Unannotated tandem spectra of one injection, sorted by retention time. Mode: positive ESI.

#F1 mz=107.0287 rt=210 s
{"data": [[107.0289, 100], [89.0163, 2], [88.9534, 4], [77.0177, 11], [75.0002, 3], [74.9300, 22]]}

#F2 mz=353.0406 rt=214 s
{"data": [[316.9517, 9], [315.0005, 9], [302.8917, 12], [284.9179, 14], [284.8939, 11], [220.9989, 100], [177.0080, 9], [174.9916, 24], [148.9895, 9], [57.0702, 9]]}

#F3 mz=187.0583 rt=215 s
{"data": [[187.0585, 100], [168.9896, 13], [162.9185, 16], [136.9829, 11], [136.9301, 85], [123.0441, 25], [118.9207, 36], [106.9518, 26], [100.9888, 16], [84.9578, 18]]}

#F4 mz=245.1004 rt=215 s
{"data": [[245.0993, 100], [226.9234, 38], [226.8928, 41], [212.9501, 34], [180.8948, 56], [168.9097, 48], [132.0655, 42], [120.0448, 39], [99.9429, 76], [84.9572, 64]]}

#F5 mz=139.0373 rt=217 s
{"data": [[122.9129, 14], [121.0296, 24], [121.0147, 23], [120.9253, 36], [93.0429, 21], [77.0180, 9], [75.0035, 19], [74.9298, 100], [68.9991, 17], [62.9590, 7]]}

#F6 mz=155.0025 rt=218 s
{"data": [[136.9319, 100], [118.9217, 79], [111.0110, 79], [108.9951, 26], [95.0072, 44], [90.9799, 20], [90.9038, 23], [82.9810, 20], [69.9751, 25], [56.9641, 29]]}

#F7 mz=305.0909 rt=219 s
{"data": [[305.0920, 19], [286.9164, 6], [268.9124, 7], [250.9014, 6], [189.0445, 100], [187.0237, 5], [184.0408, 8], [145.0163, 23], [100.9919, 12], [80.9499, 5]]}

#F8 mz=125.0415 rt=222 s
{"data": [[107.0311, 21], [96.0844, 14], [93.0125, 32], [92.9766, 30], [92.9511, 15], [92.9009, 25], [77.0178, 52], [75.0016, 100], [74.9301, 89], [60.9508, 23]]}

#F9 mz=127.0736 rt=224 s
{"data": [[109.0818, 2], [109.0271, 74], [94.8981, 23], [92.9949, 19], [84.9603, 37], [79.0128, 66], [77.0152, 33], [77.0001, 21], [76.9271, 100]]}

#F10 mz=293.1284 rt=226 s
{"data": [[257.9639, 5], [242.8768, 5], [214.8826, 4], [189.0436, 100], [171.0346, 7], [143.0397, 12], [124.9927, 4], [114.9693, 19], [102.9688, 5], [84.9608, 7]]}

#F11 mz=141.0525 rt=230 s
{"data": [[124.0885, 55], [108.9774, 41], [108.9557, 92], [96.9267, 63], [90.9037, 70], [79.0126, 100], [76.9272, 52], [70.0625, 68], [69.0011, 71], [58.9689, 99]]}

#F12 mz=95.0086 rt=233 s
{"data": [[95.0085, 100], [92.9849, 1], [89.0726, 1], [77.0005, 7], [76.9650, 19], [76.9449, 1], [76.9261, 9], [62.9829, 3]]}

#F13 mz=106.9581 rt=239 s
{"data": [[106.9574, 51], [97.9602, 11], [90.9424, 6], [89.0404, 10], [89.0195, 22], [88.9529, 52], [78.9957, 7], [77.0187, 100], [75.0023, 30], [74.9307, 51]]}

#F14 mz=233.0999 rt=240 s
{"data": [[233.1007, 65], [215.0885, 100], [170.9288, 6], [169.8505, 5], [169.0445, 6], [163.0328, 7], [136.9301, 5], [124.9879, 6], [115.0113, 6], [84.9601, 14]]}

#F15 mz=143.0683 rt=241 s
{"data": [[134.9393, 51], [126.0127, 26], [124.9364, 45], [119.8689, 10], [94.9859, 25], [87.0670, 27], [84.9606, 79], [75.0025, 66], [74.9291, 100], [72.0785, 22]]}

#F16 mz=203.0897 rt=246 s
{"data": [[203.0890, 25], [184.9956, 20], [171.0623, 100], [157.1352, 10], [152.9795, 32], [138.9610, 19], [104.9589, 15], [84.9597, 90], [74.9314, 28], [56.9632, 17]]}

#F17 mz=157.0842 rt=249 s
{"data": [[157.0803, 94], [148.9131, 51], [121.0131, 7], [120.9551, 100], [100.9706, 7], [100.9535, 47], [92.9510, 74], [84.9560, 27], [82.9872, 78], [56.9649, 30]]}

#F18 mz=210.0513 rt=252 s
{"data": [[210.0501, 100], [192.1023, 15], [173.9646, 13], [163.9633, 17], [159.9114, 22], [158.0645, 5], [151.0413, 11], [141.9485, 15], [85.0746, 9], [78.9828, 6]]}

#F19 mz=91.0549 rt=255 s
{"data": [[91.0540, 100], [84.9617, 6], [73.0826, 6], [65.0378, 17], [62.9820, 17], [62.9625, 29], [59.0102, 2], [58.9540, 65]]}

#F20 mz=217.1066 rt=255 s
{"data": [[217.1042, 100], [199.0001, 4], [198.9867, 7], [198.9365, 7], [185.9353, 4], [185.0289, 18], [185.0038, 4], [184.9371, 4], [180.8766, 4], [163.9398, 4]]}

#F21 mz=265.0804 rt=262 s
{"data": [[265.0781, 100], [226.9052, 17], [207.0431, 95], [204.8844, 43], [196.8770, 20], [182.0103, 36], [158.9927, 22], [140.9852, 41], [98.9769, 94], [80.9462, 12]]}

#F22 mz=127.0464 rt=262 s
{"data": [[127.0503, 52], [110.0227, 44], [108.9421, 32], [95.0087, 50], [84.9604, 27], [84.0461, 39], [79.0141, 55], [76.9974, 100], [76.9289, 50], [75.0020, 39]]}

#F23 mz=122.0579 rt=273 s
{"data": [[118.9209, 91], [107.0714, 100], [103.0072, 65], [87.9409, 41], [80.0607, 26], [64.9961, 66], [58.9605, 20], [58.9470, 34], [56.9784, 16], [56.9656, 76]]}

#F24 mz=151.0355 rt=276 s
{"data": [[151.0351, 100], [133.0241, 23], [132.9633, 9], [132.9056, 8], [132.8887, 6], [127.9487, 14], [122.9490, 9], [118.9720, 6], [103.0172, 12], [60.9872, 10]]}

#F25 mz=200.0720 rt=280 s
{"data": [[200.0718, 100], [190.9445, 20], [182.0060, 9], [177.9721, 13], [167.9969, 11], [156.9025, 21], [140.0683, 9], [136.9358, 13], [136.0757, 20], [132.9555, 17]]}

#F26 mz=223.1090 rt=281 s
{"data": [[190.9607, 13], [186.9705, 9], [177.9028, 21], [173.0178, 12], [172.9427, 27], [158.9673, 11], [156.9448, 19], [120.0811, 100], [95.0841, 14], [84.9598, 16]]}

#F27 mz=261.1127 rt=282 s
{"data": [[261.1131, 100], [243.1004, 11], [224.9257, 3], [217.1061, 15], [215.0728, 4], [212.9433, 7], [196.8576, 8], [170.9441, 3], [136.9300, 4], [107.0287, 4]]}

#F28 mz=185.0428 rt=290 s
{"data": [[185.0461, 21], [166.9574, 21], [152.9783, 34], [152.9043, 20], [136.9838, 94], [135.0186, 16], [122.9662, 39], [122.9478, 36], [120.9542, 100], [56.9651, 40]]}

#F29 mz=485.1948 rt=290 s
{"data": [[449.2187, 22], [431.2208, 9], [374.1511, 62], [356.1386, 6], [344.1325, 8], [319.1496, 9], [301.1447, 6], [280.0634, 28], [244.0858, 100], [160.0298, 6]]}

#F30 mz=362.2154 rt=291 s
{"data": [[344.8444, 8], [301.0724, 6], [300.0601, 8], [273.8587, 7], [271.8540, 9], [228.1216, 100], [212.9187, 8], [198.0490, 6], [157.0826, 17], [145.0165, 10]]}

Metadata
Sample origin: Mus musculus
Mass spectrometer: 6545 Q-TOF LC/MS
Material: bronchoalveolar lavage fluid
Health: ARDS model
Latitude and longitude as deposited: 40.00 N, 83.02 W
Extract: chloroform-methanol-water (1:3:1)
Treatment: sham (no EV treatment)
Project: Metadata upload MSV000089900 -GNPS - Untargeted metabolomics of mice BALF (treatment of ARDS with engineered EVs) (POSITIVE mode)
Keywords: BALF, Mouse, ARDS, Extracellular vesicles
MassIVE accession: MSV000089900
